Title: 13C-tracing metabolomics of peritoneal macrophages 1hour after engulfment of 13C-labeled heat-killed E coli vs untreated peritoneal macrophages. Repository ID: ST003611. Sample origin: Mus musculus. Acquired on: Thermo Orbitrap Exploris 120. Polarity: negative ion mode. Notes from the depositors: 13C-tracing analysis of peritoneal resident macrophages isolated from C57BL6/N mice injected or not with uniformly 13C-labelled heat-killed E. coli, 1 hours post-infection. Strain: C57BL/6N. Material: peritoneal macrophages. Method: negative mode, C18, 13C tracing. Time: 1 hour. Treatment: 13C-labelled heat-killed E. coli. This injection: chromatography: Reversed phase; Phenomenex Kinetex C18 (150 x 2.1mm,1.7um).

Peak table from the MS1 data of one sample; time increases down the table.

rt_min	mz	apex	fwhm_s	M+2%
1.78	547.113	1.4e5	1	-
1.78	229.072	1.1e5	5	-
1.78	427.234	9.9e4	4	-
1.78	319.140	9.0e5	4	-
1.78	285.134	7.3e5	10	-
1.78	225.113	5.4e5	10	-
1.78	392.156	4.1e5	2	-
1.78	380.051	2.0e5	4	-
1.78	141.092	1.8e5	3	-
1.78	93.001	1.8e5	4	-
1.78	353.032	1.8e5	4	-
1.78	379.153	1.7e5	2	-
1.78	461.112	1.4e5	2	-
1.78	376.125	1.3e5	2	-
1.79	243.124	1.0e6	7	-
1.79	115.076	7.7e5	2	-
1.79	343.176	7.1e5	14	-
1.79	365.137	4.4e5	2	-
1.79	197.082	4.0e5	4	-
1.79	447.224	3.3e5	12	-
1.79	300.044	2.8e5	4	-
1.79	291.145	2.8e5	3	-
1.79	345.119	2.4e5	6	-
1.79	169.051	2.2e5	3	-
1.79	223.098	1.7e5	8	-
1.79	203.129	1.7e5	4	-
1.79	334.114	1.5e5	4	-
1.79	434.991	1.4e5	3	-
1.79	221.067	8.5e5	5	-
1.79	377.182	8.1e5	2	-
1.79	305.124	7.0e5	3	-
1.79	319.176	6.5e5	3	-
1.79	287.080	4.9e5	5	-
1.79	175.080	3.2e5	4	-
1.79	262.096	2.8e5	2	-
1.79	498.290	2.8e5	1	-
1.79	406.136	2.5e5	3	-
1.79	242.078	1.2e5	4	-
1.79	420.151	1.2e5	6	-
1.79	464.214	1.1e5	3	-
1.79	416.980	1.1e5	2	-
1.80	363.166	9.6e5	2	-
1.80	300.102	6.5e5	5	-
1.80	195.103	6.2e5	3	-
1.80	303.109	5.4e5	6	-
1.80	89.024	5.0e5	12	-
1.80	505.138	3.2e5	2	-
1.80	377.022	1.8e5	5	-
1.80	340.002	1.7e5	5	-
1.80	464.178	1.6e5	5	-
1.80	380.156	1.5e5	2	-
1.80	433.172	1.4e5	5	-
1.80	383.208	1.0e5	5	-
1.80	434.212	1.0e5	4	-
1.80	450.198	4.2e5	2	-
1.80	335.673	3.4e5	1	-
1.80	423.179	3.2e5	2	-
1.80	353.137	2.2e5	2	-
1.80	135.045	2.2e5	1	-
1.80	73.029	2.0e5	18	-
1.80	334.168	2.0e5	1	-
1.80	293.080	2.0e5	3	-
1.80	321.081	1.7e5	4	-
1.80	242.148	1.3e5	2	-
1.80	281.088	1.2e5	2	-
1.80	437.158	1.0e5	3	-
1.81	127.001	8.8e5	16	-
1.81	337.178	6.8e5	1	-
1.81	301.096	5.8e5	5	-
1.81	249.153	4.3e5	2	-
1.81	259.191	3.7e5	1	-
1.81	675.363	3.5e5	2	-
1.81	336.175	3.4e5	2	-
1.81	318.980	3.1e5	1	-
1.81	362.970	2.8e5	1	-
1.81	335.171	2.8e5	1	-
1.81	379.117	2.0e5	2	-
1.81	177.092	1.5e5	5	-
1.81	461.076	1.5e5	3	-
1.81	256.236	1.3e5	9	-
1.81	402.222	1.3e5	2	-
1.81	450.162	1.3e5	3	-
1.81	313.148	1.2e5	2	-
1.81	320.099	1.1e5	2	-
1.81	96.960	1.1e5	3	-
1.81	505.229	9.9e4	3	-
1.81	243.160	7.8e5	4	-
1.81	228.161	6.6e5	2	-
1.81	300.098	6.6e5	5	-
1.81	286.083	6.2e5	5	-
1.81	315.109	2.7e5	8	-
1.81	662.360	2.6e5	1	-
1.81	267.073	2.4e5	4	-
1.81	563.180	2.1e5	2	-
1.81	111.045	1.9e5	11	-
1.81	329.171	1.8e5	2	-
1.81	481.221	1.6e5	2	-
1.81	332.180	1.6e5	8	-
1.81	438.198	1.3e5	2	-
1.81	142.020	1.3e5	5	-
1.81	127.076	1.1e5	6	-
1.81	444.142	1.0e5	4	-
1.81	297.065	9.6e4	2	-
1.82	305.161	9.5e5	5	-
1.82	445.245	8.8e5	3	-
1.82	199.134	8.0e5	3	-
1.82	330.676	7.1e5	2	-
1.82	302.073	4.7e5	6	-
1.82	113.061	4.2e5	12	-
1.82	403.161	3.7e5	6	-
1.82	389.145	3.6e5	4	-
1.82	329.673	2.7e5	1	-
1.82	325.148	2.1e5	2	-
1.82	139.076	2.0e5	12	-
1.82	153.056	1.8e5	8	-
1.82	402.185	1.8e5	10	-
1.82	327.109	1.4e5	8	-
1.82	293.124	1.4e5	2	-
1.82	447.134	3.4e5	1	-
1.82	355.140	3.0e5	9	-
1.82	508.240	2.5e5	2	-
1.82	375.130	1.9e5	4	-
1.82	71.014	1.5e5	11	-
1.82	117.056	1.5e5	19	-
1.82	307.065	1.1e5	4	-
1.83	283.119	8.6e5	6	-
1.83	155.071	7.4e5	10	-
1.83	371.171	7.0e5	12	-
1.83	445.208	5.5e5	10	-
1.83	344.143	2.2e5	6	-
1.83	281.122	1.5e5	2	-
1.83	517.229	1.2e5	5	-
1.83	411.179	1.2e5	1	-
1.83	241.217	1.0e5	3	-
1.83	508.204	9.6e4	3	-
1.83	505.265	9.5e4	2	-
1.83	357.156	8.2e5	10	-
1.83	267.124	6.2e5	4	-
1.83	275.114	6.0e5	6	-
1.83	247.155	4.7e5	2	-
1.83	121.030	3.8e5	7	-
1.83	146.025	2.5e5	4	-
1.83	171.066	2.2e5	12	-
1.83	633.149	2.2e5	1	-
1.83	341.124	2.0e5	8	-
1.83	388.169	2.0e5	7	-
1.83	293.161	1.8e5	2	-
1.83	596.220	1.7e5	1	-
1.83	377.218	1.6e5	6	-
1.83	407.192	1.6e5	3	-
1.83	307.140	1.6e5	4	-
1.83	199.061	1.3e5	6	-
1.83	289.093	1.2e5	2	-
1.83	295.119	8.5e5	3	-
1.83	129.092	6.6e5	3	-
1.83	412.967	5.2e5	2	-
1.83	361.150	5.2e5	9	-
1.83	261.098	4.9e5	5	-
1.83	419.192	4.2e5	10	-
1.83	368.977	3.8e5	1	-
1.83	145.051	3.7e5	13	-
1.83	321.156	2.8e5	3	-
1.83	195.066	2.6e5	2	-
1.83	256.846	1.9e5	7	-
1.83	311.114	1.9e5	7	-
1.83	421.208	1.7e5	6	-
1.83	137.061	1.6e5	11	-
1.83	436.182	1.4e5	6	-
1.84	401.182	8.6e5	11	-
1.84	99.045	8.0e5	9	-
1.84	363.202	6.9e5	3	-
1.84	433.244	4.6e5	4	-
1.84	433.208	4.4e5	11	-
1.84	118.927	3.9e5	9	-
1.84	475.219	3.4e5	6	-
1.84	503.286	3.1e5	2	-
1.84	327.164	2.8e5	4	-
1.84	151.076	2.1e5	6	-
1.84	349.187	2.0e5	6	-
1.84	339.164	2.0e5	2	-
1.84	331.213	2.0e5	3	-
1.84	276.054	1.8e5	5	-
1.84	371.135	1.8e5	9	-
1.84	435.224	1.4e5	7	-
1.84	379.197	1.3e5	6	-
1.84	421.244	1.3e5	4	-
1.84	547.149	1.2e5	3	-
1.84	387.239	1.1e5	2	-
1.84	253.108	9.3e5	4	-
1.84	297.135	7.9e5	5	-
1.84	299.113	7.5e5	6	-
1.84	417.177	6.4e5	5	-
1.84	289.166	4.8e5	6	-
1.84	385.151	3.3e5	8	-
1.84	225.077	2.8e5	5	-
1.84	189.150	2.2e5	2	-
1.84	559.276	2.1e5	3	-
1.84	209.118	1.9e5	5	-
1.84	297.098	1.7e5	6	-
1.84	554.346	1.7e5	2	-
1.84	187.061	1.7e5	9	-
1.84	434.167	1.5e5	6	-
1.84	421.163	9.6e4	3	-
1.85	327.145	8.1e5	6	-
1.85	339.145	4.2e5	7	-
1.85	146.966	3.0e5	6	-
1.85	489.234	2.8e5	9	-
1.85	461.203	2.2e5	10	-
1.85	201.906	2.1e5	6	-
1.85	401.145	1.7e5	6	-
1.85	209.082	1.5e5	8	-
1.85	349.142	1.4e5	1	-
1.85	287.150	1.0e6	3	-
1.85	431.192	9.0e5	3	-
1.85	387.166	8.0e5	8	-
1.85	341.161	5.9e5	9	-
1.85	165.041	5.8e5	2	-
1.85	320.190	4.4e5	2	-
1.85	235.098	3.5e5	3	-
1.85	419.229	2.8e5	16	-
1.85	167.071	2.2e5	11	-
1.85	293.143	2.0e5	1	-
1.85	372.175	1.8e5	11	-
1.85	463.219	1.4e5	5	-
1.85	492.209	1.4e5	4	-
1.85	427.161	1.1e5	2	-
1.85	208.105	1.1e5	2	-
1.85	227.165	9.6e4	2	-
1.86	375.239	5.9e5	2	-
1.86	369.155	3.3e5	8	-
1.86	415.161	2.6e5	5	-
1.86	245.176	2.2e5	5	-
1.86	434.203	1.7e5	1	-
1.86	225.062	1.6e5	2	-
1.86	582.378	1.5e5	5	-
1.86	531.281	1.5e5	5	-
1.86	418.180	1.4e5	5	-
1.86	238.098	1.1e5	1	-
1.86	371.208	8.6e5	3	-
1.86	227.129	7.6e5	3	-
1.86	295.137	4.6e5	2	-
1.86	341.179	2.7e5	4	-
1.86	183.066	2.1e5	6	-
1.86	335.111	1.7e5	1	-
1.86	448.182	1.3e5	4	-
1.86	371.244	1.3e5	2	-
1.86	378.141	1.1e5	8	-
1.87	160.936	3.0e5	12	-
1.87	491.286	1.7e5	4	-
1.87	273.207	1.3e5	2	-
1.87	259.192	9.4e4	2	-
1.87	283.137	9.6e5	2	-
1.87	269.140	5.0e5	10	-
1.87	359.066	4.6e5	7	-
1.87	573.292	2.9e5	2	-
1.87	267.160	2.2e5	6	-
1.87	173.082	1.6e5	17	-
1.87	284.122	1.3e5	2	-
1.87	351.122	1.3e5	8	-
1.87	159.939	1.2e5	4	-
1.87	543.281	1.1e5	1	-
1.87	361.187	9.5e5	5	-
1.87	373.150	9.3e5	5	-
1.87	301.166	9.3e5	9	-
1.87	161.100	7.4e5	9	-
1.87	285.207	4.3e5	2	-
1.87	487.255	3.3e5	14	-
1.87	345.050	2.8e5	8	-
1.87	182.989	2.7e5	5	-
1.87	247.191	2.6e5	2	-
1.87	225.150	1.7e5	2	-
1.87	515.214	1.5e5	2	-
1.87	328.148	1.4e5	6	-
1.87	547.240	1.1e5	1	-
1.87	377.299	1.0e5	2	-
1.87	443.242	1.0e5	2	-
1.88	237.098	9.3e5	8	-
1.88	359.135	5.2e5	3	-
1.88	429.249	4.2e5	3	-
1.88	353.161	2.9e5	10	-
1.88	325.129	2.5e5	7	-
1.88	433.281	2.1e5	3	-
1.88	485.203	1.3e5	2	-
1.88	381.155	1.1e5	2	-
1.88	385.187	6.5e5	9	-
1.88	475.255	3.7e5	5	-
1.88	144.045	3.0e5	2	-
1.88	405.177	2.6e5	6	-
1.88	595.289	2.2e5	1	-
1.88	366.222	1.9e5	2	-
1.88	355.195	1.3e5	3	-
1.88	469.208	1.3e5	3	-
1.88	441.250	1.3e5	2	-
1.89	403.197	9.6e5	14	-
1.89	309.153	9.5e5	2	-
1.89	357.192	8.7e5	9	-
1.89	429.213	6.8e5	11	-
1.89	303.181	4.3e5	5	-
1.89	211.098	4.2e5	10	-
1.89	263.129	2.8e5	2	-
1.89	253.093	2.8e5	5	-
1.89	418.216	2.8e5	10	-
1.89	350.125	2.0e5	1	-
1.89	382.131	2.0e5	1	-
1.89	309.134	2.0e5	8	-
1.89	483.224	1.7e5	3	-
1.89	443.265	1.7e5	6	-
1.89	441.177	1.6e5	7	-
1.89	461.276	1.3e5	2	-
1.89	169.087	7.8e5	7	-
1.89	229.108	6.9e5	2	-
1.89	365.140	6.9e5	1	-
1.89	359.208	5.8e5	8	-
1.89	585.291	5.2e5	1	-
1.89	389.218	4.6e5	16	-
1.89	217.854	4.6e5	5	-
1.89	316.779	4.4e5	2	-
1.89	563.308	4.1e5	1	-
1.89	399.166	3.8e5	9	-
1.89	427.198	3.6e5	7	-
1.89	471.224	3.4e5	9	-
1.89	437.071	2.5e5	1	-
1.89	66.287	2.0e5	1	-
1.89	313.114	1.8e5	6	-
1.89	416.237	1.1e5	1	-
1.90	222.121	7.0e5	10	-
1.90	283.104	5.8e5	6	-
1.90	587.308	5.3e5	3	-
1.90	325.166	4.9e5	6	-
1.90	266.148	4.3e5	2	-
1.90	281.103	3.6e5	4	-
1.90	333.135	3.5e5	1	-
1.90	595.314	3.4e5	1	-
1.90	397.187	3.1e5	11	-
1.90	487.219	2.8e5	9	-
1.90	485.239	2.3e5	15	-
1.90	323.150	2.2e5	9	-
1.90	239.067	2.2e5	1	-
1.90	132.868	1.9e5	9	-
1.90	113.024	1.6e5	9	-
1.90	460.227	1.5e5	8	-
1.90	395.171	1.2e5	2	-
1.90	519.245	1.1e5	3	-
1.90	485.276	1.0e5	2	-
1.90	399.202	6.4e5	8	-
1.90	273.171	3.2e5	5	-
1.90	270.208	2.6e5	2	-
1.90	477.234	1.7e5	11	-
1.90	155.002	1.4e5	11	-
1.90	151.040	1.2e5	3	-
1.90	463.255	1.1e5	3	-
1.91	283.155	5.9e5	6	-
1.91	282.208	5.8e5	2	-
1.91	301.202	4.8e5	3	-
1.91	413.182	4.6e5	5	-
1.91	369.192	4.4e5	9	-
1.91	183.012	3.7e5	2	-
1.91	209.155	3.3e5	2	-
1.91	321.174	3.2e5	1	-
1.91	417.249	3.1e5	11	-
1.91	577.324	1.9e5	1	-
1.91	312.823	1.4e5	2	-
1.91	529.229	1.1e5	2	-
1.91	555.273	1.0e6	2	-
1.91	473.239	6.2e5	5	-
1.91	459.224	5.9e5	12	-
1.91	507.273	5.2e5	2	-
1.91	223.118	4.6e5	10	-
1.91	391.197	4.4e5	4	-
1.91	138.020	4.3e5	4	-
1.91	609.329	4.2e5	1	-
1.91	77.792	2.9e5	1	-
1.91	561.293	1.9e5	2	-
1.91	599.307	1.8e5	2	-
1.92	287.223	4.5e5	2	-
1.92	531.272	4.5e5	1	-
1.92	597.305	3.5e5	2	-
1.92	396.146	2.4e5	1	-
1.92	621.305	2.3e5	1	-
1.92	361.223	2.3e5	7	-
1.92	655.198	2.0e5	1	-
1.92	337.166	2.0e5	4	-
1.92	214.859	1.7e5	4	-
1.92	513.234	1.4e5	5	-
1.92	477.270	1.3e5	2	-
1.92	406.216	1.0e5	2	-
1.92	379.156	9.6e5	2	-
1.92	645.327	8.1e5	1	-
1.92	393.172	7.0e5	3	-
1.92	77.792	6.2e5	1	-
1.92	234.820	5.2e5	2	-
1.92	719.441	4.0e5	1	-
1.92	281.139	3.6e5	8	-
1.92	347.208	3.4e5	5	-
1.92	695.350	3.1e5	2	-
1.92	150.002	2.7e5	2	-
1.92	134.897	1.6e5	2	-
1.92	208.105	1.4e5	1	-
1.92	471.187	1.3e5	1	-
1.92	287.186	8.6e5	3	-
